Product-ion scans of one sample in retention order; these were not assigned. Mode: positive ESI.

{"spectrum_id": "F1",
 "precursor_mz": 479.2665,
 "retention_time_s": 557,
 "peak_list": [[126.126, 1184], [133.096, 1316], [184.896, 1294], [226.882, 1644], [252.049, 1448], [315.295, 1206], [321.314, 1118], [343.127, 1448], [439.280, 1272], [479.266, 10000]]}

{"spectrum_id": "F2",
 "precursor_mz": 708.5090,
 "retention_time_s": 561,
 "peak_list": [[495.268, 2412], [496.267, 1675], [551.330, 7402], [551.395, 1541], [552.333, 2043], [607.386, 10000], [608.390, 3535], [663.453, 9312], [664.451, 3970], [665.462, 1642]]}

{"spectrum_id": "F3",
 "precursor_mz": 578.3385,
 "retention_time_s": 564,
 "peak_list": [[87.044, 1117], [127.146, 975], [182.896, 1046], [203.103, 1082], [320.971, 958], [322.998, 1099], [373.272, 958], [450.348, 1082], [575.410, 1205], [578.334, 10000]]}

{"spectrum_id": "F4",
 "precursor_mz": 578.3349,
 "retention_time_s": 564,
 "peak_list": [[215.168, 1375], [264.259, 1438], [327.245, 1268], [385.004, 1248], [433.259, 1395], [527.912, 1248], [552.244, 1311], [559.358, 1289], [575.429, 1522], [578.337, 10000]]}

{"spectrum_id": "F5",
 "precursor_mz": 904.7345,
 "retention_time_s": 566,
 "peak_list": [[241.192, 1448], [242.284, 10000], [243.289, 2039], [244.224, 1105], [360.169, 1105], [607.396, 1562], [608.394, 2551], [664.459, 1428], [685.436, 1257], [904.746, 1124]]}

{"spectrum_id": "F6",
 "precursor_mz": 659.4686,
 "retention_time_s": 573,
 "peak_list": [[111.081, 1013], [133.083, 940], [221.137, 969], [439.204, 2659], [495.265, 7651], [551.327, 10000], [552.332, 1880], [607.387, 4744], [631.266, 1042], [659.467, 8311]]}

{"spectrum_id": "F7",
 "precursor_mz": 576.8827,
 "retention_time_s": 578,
 "peak_list": [[188.104, 837], [419.256, 815], [439.265, 904], [470.243, 804], [487.421, 748], [537.306, 10000], [538.311, 4075], [575.292, 1428], [575.362, 1573], [576.890, 5044]]}

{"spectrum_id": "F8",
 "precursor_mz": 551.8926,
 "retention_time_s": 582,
 "peak_list": [[123.046, 6486], [157.085, 10000], [166.085, 7188], [254.134, 9062], [311.294, 6566], [404.362, 5705], [476.410, 5392], [537.417, 6799], [549.174, 7267], [549.328, 8052]]}

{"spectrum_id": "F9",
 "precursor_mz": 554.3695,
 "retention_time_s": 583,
 "peak_list": [[117.050, 1759], [150.135, 1615], [250.204, 1735], [254.146, 2939], [255.133, 1735], [551.390, 4121], [551.630, 10000], [552.448, 2747], [552.621, 2169], [554.371, 5254]]}

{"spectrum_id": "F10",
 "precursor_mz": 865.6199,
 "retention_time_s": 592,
 "peak_list": [[131.035, 1340], [156.132, 1295], [183.208, 1637], [235.164, 1569], [371.246, 1409], [558.657, 1387], [820.241, 1364], [862.672, 1545], [863.559, 1409], [865.621, 10000]]}

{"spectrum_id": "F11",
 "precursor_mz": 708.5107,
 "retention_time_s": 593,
 "peak_list": [[371.157, 1942], [495.271, 3533], [551.326, 10000], [552.337, 2207], [607.389, 7856], [608.391, 3533], [663.453, 5562], [664.453, 3267], [705.457, 2053], [705.512, 2781]]}

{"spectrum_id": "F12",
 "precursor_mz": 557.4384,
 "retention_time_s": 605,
 "peak_list": [[121.103, 751], [161.128, 924], [176.064, 786], [197.078, 716], [305.010, 728], [309.362, 751], [457.283, 1051], [528.229, 751], [555.404, 751], [557.439, 10000]]}

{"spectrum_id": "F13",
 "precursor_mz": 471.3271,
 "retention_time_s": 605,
 "peak_list": [[183.064, 1351], [184.107, 1373], [186.893, 1171], [259.204, 1171], [379.056, 1239], [427.317, 1487], [432.296, 1329], [468.512, 1261], [469.383, 3535], [471.325, 10000]]}

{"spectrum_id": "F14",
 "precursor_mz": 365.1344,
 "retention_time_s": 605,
 "peak_list": [[82.946, 9688], [95.084, 8750], [136.048, 9844], [138.049, 7656], [171.020, 8594], [183.194, 9375], [184.166, 6719], [221.087, 7812], [222.084, 9844], [321.161, 10000]]}

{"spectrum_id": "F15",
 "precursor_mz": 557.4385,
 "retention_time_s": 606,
 "peak_list": [[115.076, 764], [135.115, 764], [178.919, 739], [199.132, 824], [415.204, 824], [457.283, 945], [513.339, 715], [554.864, 800], [555.407, 788], [557.438, 10000]]}

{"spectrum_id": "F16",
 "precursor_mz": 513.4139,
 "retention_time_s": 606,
 "peak_list": [[177.065, 428], [239.156, 463], [278.839, 442], [280.868, 394], [336.801, 552], [401.223, 1125], [457.290, 670], [470.366, 449], [510.323, 511], [513.413, 10000]]}

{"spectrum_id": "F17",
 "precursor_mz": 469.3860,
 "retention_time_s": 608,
 "peak_list": [[95.082, 542], [198.965, 960], [282.042, 578], [310.314, 613], [356.088, 560], [435.414, 569], [467.099, 560], [467.358, 791], [467.451, 756], [469.384, 10000]]}

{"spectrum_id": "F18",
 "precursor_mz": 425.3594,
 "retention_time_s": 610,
 "peak_list": [[95.858, 1099], [116.947, 1080], [119.085, 1099], [123.037, 1270], [145.104, 1648], [197.075, 1212], [323.891, 1061], [324.328, 1780], [378.401, 1383], [425.357, 10000]]}

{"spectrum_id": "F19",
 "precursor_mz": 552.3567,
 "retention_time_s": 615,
 "peak_list": [[101.100, 1009], [132.099, 1242], [221.137, 944], [237.986, 892], [255.155, 1022], [255.235, 880], [296.256, 892], [507.335, 970], [550.625, 10000], [552.355, 5718]]}

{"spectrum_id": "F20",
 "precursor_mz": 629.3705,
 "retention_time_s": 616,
 "peak_list": [[125.094, 989], [265.187, 1054], [282.081, 972], [331.198, 972], [362.243, 1054], [363.326, 956], [458.375, 1087], [565.363, 1054], [626.922, 1021], [629.368, 10000]]}

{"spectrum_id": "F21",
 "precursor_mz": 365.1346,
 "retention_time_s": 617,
 "peak_list": [[136.110, 10000], [140.972, 8115], [144.093, 8867], [172.171, 8682], [184.174, 9243], [186.192, 9058], [199.959, 8682], [212.140, 9058], [363.171, 8301], [363.322, 8491]]}

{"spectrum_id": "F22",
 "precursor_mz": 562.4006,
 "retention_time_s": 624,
 "peak_list": [[251.049, 2024], [282.280, 5112], [307.106, 4062], [308.118, 1595], [310.306, 7476], [363.169, 10000], [419.231, 3162], [420.229, 1920], [475.293, 3855], [515.320, 1418]]}

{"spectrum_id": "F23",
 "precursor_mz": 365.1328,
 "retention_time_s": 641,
 "peak_list": [[81.077, 8296], [82.072, 10000], [91.054, 7954], [135.114, 6479], [139.146, 4658], [147.120, 6934], [166.162, 7046], [183.187, 6479], [322.339, 5566], [363.147, 5229]]}

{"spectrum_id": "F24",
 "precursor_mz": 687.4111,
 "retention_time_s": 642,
 "peak_list": [[95.087, 670], [203.125, 767], [313.196, 767], [329.240, 734], [429.274, 670], [497.313, 745], [559.515, 799], [625.469, 745], [685.435, 2764], [687.412, 10000]]}

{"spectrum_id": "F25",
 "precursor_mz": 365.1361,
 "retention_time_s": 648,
 "peak_list": [[110.038, 8057], [158.967, 7085], [162.045, 7085], [183.182, 7500], [211.085, 7363], [213.094, 10000], [221.110, 10000], [226.954, 9028], [230.179, 6665], [354.087, 6528]]}

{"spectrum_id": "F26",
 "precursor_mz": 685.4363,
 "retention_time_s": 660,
 "peak_list": [[86.894, 1877], [157.120, 1643], [159.140, 1597], [186.124, 1597], [357.172, 1877], [379.245, 1948], [683.420, 3872], [683.432, 2559], [683.535, 1666], [685.429, 10000]]}

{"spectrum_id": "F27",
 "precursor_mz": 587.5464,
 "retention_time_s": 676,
 "peak_list": [[123.042, 1422], [130.163, 1804], [158.963, 1550], [260.091, 1359], [329.241, 1338], [459.387, 1316], [583.858, 1571], [585.381, 1571], [585.528, 2017], [587.547, 10000]]}

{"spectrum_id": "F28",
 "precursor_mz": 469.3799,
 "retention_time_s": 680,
 "peak_list": [[111.119, 5532], [123.118, 5200], [154.096, 5469], [198.963, 6333], [226.946, 6465], [242.959, 10000], [287.168, 8867], [355.079, 6064], [467.379, 6733], [467.533, 8999]]}

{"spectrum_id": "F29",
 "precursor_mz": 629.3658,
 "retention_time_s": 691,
 "peak_list": [[153.109, 1418], [176.069, 1791], [177.125, 1517], [191.029, 1418], [356.975, 1443], [571.375, 1418], [597.843, 1592], [616.432, 1418], [627.373, 1567], [629.373, 10000]]}

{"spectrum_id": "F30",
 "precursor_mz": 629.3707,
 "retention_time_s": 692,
 "peak_list": [[107.966, 422], [215.150, 721], [241.207, 416], [266.172, 373], [322.219, 605], [495.224, 495], [523.495, 440], [625.132, 385], [626.380, 428], [629.370, 10000]]}

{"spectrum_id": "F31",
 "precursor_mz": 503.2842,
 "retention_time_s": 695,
 "peak_list": [[162.995, 1639], [213.019, 1567], [239.956, 1520], [248.139, 1781], [371.170, 1948], [399.231, 1971], [457.283, 1758], [466.476, 1639], [501.361, 1758], [503.283, 10000]]}

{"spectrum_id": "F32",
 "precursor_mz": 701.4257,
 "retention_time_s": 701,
 "peak_list": [[87.046, 771], [132.100, 565], [191.009, 592], [251.153, 583], [365.218, 690], [458.789, 673], [698.405, 735], [698.441, 959], [698.943, 852], [701.424, 10000]]}

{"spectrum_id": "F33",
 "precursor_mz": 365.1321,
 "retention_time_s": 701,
 "peak_list": [[132.100, 7637], [161.012, 8613], [162.057, 10000], [162.997, 6387], [183.036, 6807], [226.953, 9863], [240.889, 7085], [265.867, 6943], [324.337, 7222], [363.166, 6528]]}

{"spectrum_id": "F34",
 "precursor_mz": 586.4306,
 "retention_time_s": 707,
 "peak_list": [[133.104, 1100], [166.087, 1158], [242.278, 1071], [283.267, 1071], [418.244, 1794], [419.264, 1245], [474.309, 10000], [475.311, 2590], [530.372, 2649], [586.434, 1433]]}

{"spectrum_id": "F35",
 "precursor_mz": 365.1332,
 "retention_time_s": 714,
 "peak_list": [[90.976, 10000], [154.053, 8306], [184.165, 9663], [191.026, 10000], [233.775, 9829], [254.970, 9321], [265.041, 9492], [307.789, 8135], [350.285, 7290], [363.367, 7290]]}

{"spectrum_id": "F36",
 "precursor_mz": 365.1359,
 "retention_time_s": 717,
 "peak_list": [[90.980, 10000], [93.073, 6479], [148.097, 5835], [166.158, 5093], [183.186, 6572], [191.025, 4722], [197.017, 4814], [224.107, 4536], [253.087, 5093], [272.930, 5278]]}

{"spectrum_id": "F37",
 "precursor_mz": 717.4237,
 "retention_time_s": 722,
 "peak_list": [[107.966, 1445], [151.113, 964], [195.000, 1678], [217.902, 1110], [245.162, 978], [441.206, 1635], [497.276, 10000], [498.280, 1562], [525.019, 1182], [714.483, 1022]]}

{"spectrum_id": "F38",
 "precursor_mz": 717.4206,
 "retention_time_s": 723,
 "peak_list": [[106.997, 1583], [121.065, 1691], [162.049, 1187], [233.177, 1223], [441.224, 1547], [497.275, 10000], [497.355, 1277], [498.280, 6367], [715.507, 1619], [717.421, 2949]]}

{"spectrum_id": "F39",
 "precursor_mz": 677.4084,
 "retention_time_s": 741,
 "peak_list": [[108.053, 1279], [109.104, 1359], [117.099, 1713], [200.951, 1359], [226.951, 1771], [273.041, 1260], [308.971, 1359], [346.968, 1437], [567.329, 1633], [677.411, 10000]]}

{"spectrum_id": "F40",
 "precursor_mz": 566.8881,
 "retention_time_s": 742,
 "peak_list": [[157.120, 2065], [186.893, 1587], [226.950, 10000], [259.912, 1561], [312.320, 1688], [337.097, 1788], [357.147, 1763], [561.972, 1613], [563.504, 2167], [564.380, 2115]]}

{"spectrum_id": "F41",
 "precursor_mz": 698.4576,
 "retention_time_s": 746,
 "peak_list": [[176.062, 5508], [187.127, 5933], [200.126, 5679], [206.147, 6270], [247.814, 6016], [294.315, 6187], [298.029, 5591], [312.035, 8135], [645.369, 6865], [659.420, 10000]]}

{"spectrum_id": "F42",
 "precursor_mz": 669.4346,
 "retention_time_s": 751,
 "peak_list": [[90.976, 1614], [108.086, 1720], [226.949, 1996], [258.158, 1274], [365.185, 1465], [465.242, 1422], [601.506, 1359], [662.975, 1465], [667.376, 1274], [669.437, 10000]]}

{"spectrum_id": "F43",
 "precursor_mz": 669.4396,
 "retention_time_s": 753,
 "peak_list": [[87.044, 915], [158.966, 991], [186.110, 743], [221.179, 677], [226.950, 1296], [227.950, 638], [242.937, 648], [311.293, 1039], [467.192, 715], [669.440, 10000]]}

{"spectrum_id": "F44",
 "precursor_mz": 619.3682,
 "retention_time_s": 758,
 "peak_list": [[226.954, 1658], [439.309, 1606], [467.287, 1425], [487.457, 1581], [501.514, 1503], [559.519, 1787], [617.384, 1528], [617.485, 2410], [617.552, 1736], [619.365, 10000]]}

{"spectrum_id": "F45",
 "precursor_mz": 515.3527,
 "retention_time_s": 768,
 "peak_list": [[90.976, 1984], [107.966, 1174], [176.077, 1215], [181.076, 1194], [193.002, 1316], [311.280, 1133], [430.260, 1255], [469.314, 1660], [513.404, 1923], [515.349, 10000]]}

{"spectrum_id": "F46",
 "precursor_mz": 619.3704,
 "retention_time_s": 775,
 "peak_list": [[133.106, 1267], [149.154, 1381], [268.274, 1335], [359.179, 1289], [391.263, 1289], [409.764, 1561], [537.392, 1877], [617.461, 1855], [617.547, 1448], [619.367, 10000]]}

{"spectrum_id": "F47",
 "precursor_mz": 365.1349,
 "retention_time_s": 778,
 "peak_list": [[90.975, 5825], [162.992, 4944], [176.061, 5493], [183.179, 5933], [184.171, 5273], [184.884, 10000], [226.946, 7251], [236.821, 5933], [248.085, 5386], [349.314, 5713]]}

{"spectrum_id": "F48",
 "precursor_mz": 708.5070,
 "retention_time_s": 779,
 "peak_list": [[495.261, 4609], [496.263, 2131], [551.326, 6362], [552.329, 2859], [553.330, 1541], [607.387, 10000], [608.393, 3418], [663.449, 5254], [664.456, 3333], [705.438, 1298]]}

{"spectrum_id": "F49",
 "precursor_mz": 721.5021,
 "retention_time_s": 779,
 "peak_list": [[495.268, 1428], [496.267, 811], [551.327, 1799], [607.390, 1799], [663.451, 1235], [664.452, 1085], [684.750, 759], [685.433, 10000], [686.437, 811], [721.493, 908]]}

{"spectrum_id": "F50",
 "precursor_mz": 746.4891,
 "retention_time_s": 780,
 "peak_list": [[84.047, 1549], [439.191, 1037], [495.261, 4124], [496.265, 2561], [551.325, 6528], [552.324, 3162], [607.390, 10000], [608.393, 2407], [663.452, 3879], [664.457, 3433]]}

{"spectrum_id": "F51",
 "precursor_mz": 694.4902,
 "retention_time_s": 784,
 "peak_list": [[439.203, 1226], [457.317, 1245], [495.267, 3923], [517.408, 1566], [551.327, 2793], [607.390, 10000], [608.389, 3152], [663.445, 2869], [664.452, 2207], [691.454, 2905]]}

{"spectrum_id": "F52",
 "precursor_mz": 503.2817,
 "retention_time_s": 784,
 "peak_list": [[168.074, 1343], [232.906, 1552], [371.154, 2198], [399.232, 1180], [403.214, 1343], [456.263, 1320], [457.271, 2686], [458.276, 2593], [501.344, 1204], [503.283, 10000]]}

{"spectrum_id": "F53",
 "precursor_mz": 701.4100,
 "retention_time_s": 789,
 "peak_list": [[87.046, 1552], [107.965, 1285], [158.965, 2102], [200.951, 1245], [226.951, 4387], [362.909, 2081], [552.331, 1755], [686.449, 1266], [698.968, 2449], [701.411, 10000]]}

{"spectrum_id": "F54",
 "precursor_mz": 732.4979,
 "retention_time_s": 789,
 "peak_list": [[226.950, 1030], [495.259, 840], [607.394, 1743], [663.459, 851], [686.439, 1838], [687.442, 9761], [687.543, 788], [688.447, 10000], [689.449, 1344], [730.003, 798]]}

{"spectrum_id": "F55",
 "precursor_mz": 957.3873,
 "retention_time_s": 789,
 "peak_list": [[158.962, 1659], [226.951, 10000], [252.875, 1229], [294.940, 1735], [296.170, 1121], [296.293, 1261], [298.872, 819], [359.258, 840], [685.442, 2639], [686.435, 1390]]}

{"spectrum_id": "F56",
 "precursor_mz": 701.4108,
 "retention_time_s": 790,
 "peak_list": [[90.977, 1627], [158.965, 1882], [212.034, 1569], [226.952, 10000], [227.954, 2627], [294.933, 2079], [362.923, 4529], [430.922, 2705], [699.479, 1686], [701.410, 8862]]}

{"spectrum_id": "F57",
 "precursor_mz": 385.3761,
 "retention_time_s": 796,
 "peak_list": [[140.072, 1233], [141.097, 1073], [151.111, 1530], [224.102, 1050], [233.903, 1256], [288.126, 1141], [324.324, 10000], [325.327, 3494], [326.335, 1346], [327.331, 1210]]}

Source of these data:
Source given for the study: Homo sapiens
Instrument: maXis
Preparation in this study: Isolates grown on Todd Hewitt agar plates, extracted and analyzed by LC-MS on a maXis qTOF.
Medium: Todd Hewitt agar
Material: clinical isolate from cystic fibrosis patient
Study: CF Strains Todd Hewitt Agar
Accession: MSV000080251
